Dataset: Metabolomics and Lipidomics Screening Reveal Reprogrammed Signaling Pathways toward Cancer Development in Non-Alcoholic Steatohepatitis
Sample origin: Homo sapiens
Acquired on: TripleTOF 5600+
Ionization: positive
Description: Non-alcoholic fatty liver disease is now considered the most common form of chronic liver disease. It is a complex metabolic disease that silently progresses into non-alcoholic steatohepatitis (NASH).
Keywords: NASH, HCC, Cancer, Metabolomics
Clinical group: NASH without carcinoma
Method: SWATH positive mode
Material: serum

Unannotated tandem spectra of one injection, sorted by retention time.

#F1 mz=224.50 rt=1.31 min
80.9457 100
82.9434 33
90.9748 50
96.9197 13
98.9167 7
106.9478 3
120.0005 2
134.0165 2
138.9045 3
140.9020 2
143.0284 4
148.9329 3
150.0113 3
158.9622 13
159.0494 5
164.9195 5
177.0581 5
191.0384 6
191.0751 4
200.0404 2
202.0676 3
203.0511 25
204.0525 3
205.1586 2
216.9211 2
219.0811 14

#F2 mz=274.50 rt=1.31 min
80.9470 100
82.9445 34
86.0956 6
90.9760 26
96.9215 16
98.9190 5
104.1067 23
120.0023 3
134.0190 4
138.9072 10
140.9033 6
148.9372 3
149.0244 5
150.0146 7
158.9652 10
164.9216 10
177.0597 4
191.0418 7
191.0757 5
196.8645 6
198.8632 7
200.0420 4
200.8591 3
203.0530 3
206.8939 17
208.8920 12
216.9229 25
218.9217 9
219.0836 10
221.0198 63
222.0246 9
222.8705 4
226.9528 9
232.8995 5
236.9947 7
258.1098 3

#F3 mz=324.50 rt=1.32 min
80.9475 81
82.9444 30
90.9762 21
96.9214 16
98.9192 6
104.1064 11
134.0180 6
138.9061 7
140.9034 6
148.9344 4
158.9637 9
164.9207 8
177.0606 4
191.0407 20
191.0758 10
196.8651 11
198.8642 13
198.9729 7
200.0412 5
200.8592 5
203.0532 7
206.8947 26
208.8910 20
210.8898 5
216.9230 54
218.9202 24
221.0180 63
222.0213 6
222.8697 6
226.9533 9
232.8983 7
254.8257 7
256.8232 11
280.0934 100
281.0966 15
301.1424 16

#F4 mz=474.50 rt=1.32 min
80.9469 23
82.9438 12
90.9751 14
96.9207 11
158.9636 19
191.0409 16
191.0767 8
196.8646 17
198.8618 19
206.8938 37
208.8908 26
216.9220 100
218.9198 39
222.8711 11
224.8657 7
226.9517 39
232.8973 19
254.8242 21
256.8198 32
258.8171 12
264.8519 14
266.8489 21
280.0917 14
332.8400 8
334.8354 9
342.8702 11
344.8655 8
352.8980 9
382.7672 12
384.7656 8
390.8006 12
392.7958 13
394.7919 7
400.8294 10
402.8273 10
467.1011 12

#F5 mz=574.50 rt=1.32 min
80.9466 12
90.9752 9
158.9633 16
191.0400 11
196.8635 10
198.8612 13
206.8928 30
208.8900 21
216.9217 100
218.9190 32
226.9514 40
232.8968 16
254.8224 22
256.8201 26
258.8168 14
264.8514 19
266.8488 18
324.8087 9
332.8391 9
380.7699 10
382.7666 17
384.7646 12
390.7967 18
392.7956 22
394.7925 10
400.8281 13
402.8240 12
440.7261 12
442.7233 10
448.7566 10
450.7546 13
452.7525 10
458.7864 10
460.7830 12
508.7126 9
566.6691 9

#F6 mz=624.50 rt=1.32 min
80.9466 11
158.9635 18
191.0393 13
196.8638 11
198.8607 11
206.8922 26
208.8901 20
216.9221 100
218.9192 35
226.9511 50
232.8967 24
254.8217 27
256.8195 35
258.8158 19
264.8511 20
266.8491 21
372.7349 12
380.7692 15
382.7654 26
384.7639 16
390.7979 18
392.7956 23
394.7924 11
400.8262 15
402.8255 13
432.6918 11
440.7263 16
442.7231 13
490.6539 11
498.6823 15
500.6817 13
506.7176 11
508.7157 20
510.7125 17
516.7435 11
518.7428 13

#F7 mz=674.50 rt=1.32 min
158.9638 15
191.0413 12
206.8936 24
208.8904 16
216.9222 100
218.9197 36
226.9521 51
232.8969 25
254.8235 19
256.8198 21
258.8170 11
264.8523 15
266.8489 17
372.7375 12
382.7689 16
390.8003 16
392.7958 23
400.8279 22
402.8262 22
410.8547 14
412.8563 11
430.6971 11
432.6942 11
440.7285 14
442.7254 11
498.6832 12
518.7402 12
526.7741 13
528.7709 16
536.8017 12
558.6342 12
560.6368 11
566.6708 13
568.6674 12
654.7178 15
656.7202 11

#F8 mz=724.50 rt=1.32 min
158.9644 13
206.8944 17
208.8903 13
216.9234 100
218.9207 32
226.9529 56
232.8974 26
254.8233 13
256.8216 18
264.8524 15
266.8496 14
382.7686 18
390.7983 20
392.7957 27
394.7952 15
400.8287 18
402.8279 18
440.7252 14
450.7566 14
508.7142 17
518.7449 16
566.6694 13
576.7058 20
578.7010 16
586.7314 20
588.7301 15
596.7567 13
634.6605 13
644.6906 15
702.6496 22
704.6437 21
710.6760 17
712.6781 25
714.6705 18
716.6600 13
722.7018 21

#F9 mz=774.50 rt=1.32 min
216.9229 100
218.9197 33
226.9522 66
232.8974 25
256.8217 19
382.7685 28
390.8001 20
392.7976 33
394.7947 19
400.8270 20
402.8265 22
440.7282 20
508.7155 23
510.7120 22
518.7440 26
566.6760 21
568.6676 18
576.6960 20
634.6588 22
636.6558 21
638.6459 19
644.6857 25
646.6836 22
654.7134 21
694.6160 18
750.5834 23
752.5714 34
754.5728 26
758.6044 24
760.6058 38
762.6043 45
764.5961 33
766.5806 27
768.6002 39
770.6327 46
772.6326 39

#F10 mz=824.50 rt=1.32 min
216.9230 100
218.9203 33
226.9522 69
232.8979 28
382.7681 32
392.7972 27
440.7284 27
498.6864 28
500.6837 25
508.7149 29
510.7100 26
566.6704 31
568.6712 29
576.7006 29
634.6569 28
684.5818 28
686.5799 29
692.6185 33
694.6194 30
696.6102 26
702.6458 25
750.5781 31
752.5728 26
760.5973 26
800.5054 50
802.5029 48
804.4918 42
806.5016 48
808.5347 71
810.5348 69
812.5329 65
814.5267 44
816.5325 46
818.5654 58
820.5627 69
822.5602 57

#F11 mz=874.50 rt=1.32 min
216.9218 100
218.9188 36
226.9512 71
232.8962 31
692.6178 24
760.5989 30
762.6019 30
782.4392 36
784.4371 23
786.4383 23
788.4667 25
790.4651 38
792.4713 41
794.4633 39
798.5049 40
800.4975 48
802.5026 49
804.4927 44
808.5226 43
810.5279 45
812.5222 46
814.5075 30
816.5132 34
818.5682 24
820.5585 36
822.5515 35
824.5422 24
850.6413 24
852.5861 38
854.5663 33
856.5728 24
858.5667 38
859.5577 24
862.5906 33
866.5939 33
868.5550 27

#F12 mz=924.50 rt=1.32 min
216.9236 100
218.9209 33
226.9529 89
232.8989 35
770.6340 33
784.4461 33
788.4790 44
790.4773 59
792.4722 60
794.4714 48
796.4539 38
798.5043 65
800.5093 73
802.5075 67
804.4969 62
806.4957 59
808.5339 79
810.5329 80
812.5314 76
814.5163 55
820.5491 31
900.5706 36
901.5663 33
902.5606 54
903.5543 41
904.5876 64
905.5663 32
906.5896 84
908.6002 78
910.5859 53
912.5770 49
914.5667 72
916.5243 35
917.5620 31
918.5491 48
922.5433 61
